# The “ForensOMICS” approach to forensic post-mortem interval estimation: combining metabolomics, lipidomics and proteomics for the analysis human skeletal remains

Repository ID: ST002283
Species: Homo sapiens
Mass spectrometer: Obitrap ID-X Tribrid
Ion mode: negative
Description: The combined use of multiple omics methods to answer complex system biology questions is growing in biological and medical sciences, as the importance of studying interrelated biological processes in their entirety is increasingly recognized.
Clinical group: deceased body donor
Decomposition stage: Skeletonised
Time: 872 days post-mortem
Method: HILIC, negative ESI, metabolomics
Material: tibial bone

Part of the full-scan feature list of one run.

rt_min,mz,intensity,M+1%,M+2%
8.55,718.564,6.2e4,-,-
8.55,577.518,6.2e4,-,-
8.55,722.522,6.0e4,-,-
8.55,791.603,4.9e4,-,-
8.56,1166.051,2.7e5,92,61
8.56,704.545,1.6e5,53,14
8.56,676.517,1.2e5,41,-
8.56,1176.080,9.9e4,95,36
8.56,976.690,9.7e4,-,-
8.56,776.605,9.0e4,43,-
8.56,740.497,7.0e4,-,-
8.56,767.579,6.6e4,-,-
8.56,943.718,4.7e4,51,-
8.57,746.514,5.1e4,-,-
8.58,852.654,1.3e5,33,-
8.59,857.670,2.2e5,-,-
8.59,560.884,6.9e4,-,-
8.59,812.571,6.1e4,-,-
8.59,977.694,5.8e4,-,-
8.61,875.682,2.2e5,72,-
8.62,826.638,1.5e5,54,13
8.62,858.674,1.1e5,26,-
8.62,598.539,6.8e4,44,-
8.62,849.666,6.7e4,58,-
8.62,622.539,5.7e4,57,-
8.62,943.669,4.7e4,62,-
8.63,911.644,2.1e5,61,-
8.63,803.674,1.9e5,-,-
8.63,811.567,1.2e5,-,-
8.63,979.630,7.0e4,73,-
8.63,730.558,6.2e4,41,-
8.63,746.591,5.8e4,-,-
8.63,663.602,4.9e4,36,-
8.63,725.569,4.7e4,70,-
8.63,973.613,4.4e4,95,-
8.65,652.542,2.7e5,-,-
8.65,1178.774,1.3e5,74,31
8.65,776.548,5.0e4,68,-
8.66,750.532,1.5e5,61,20
8.66,804.677,1.2e5,-,-
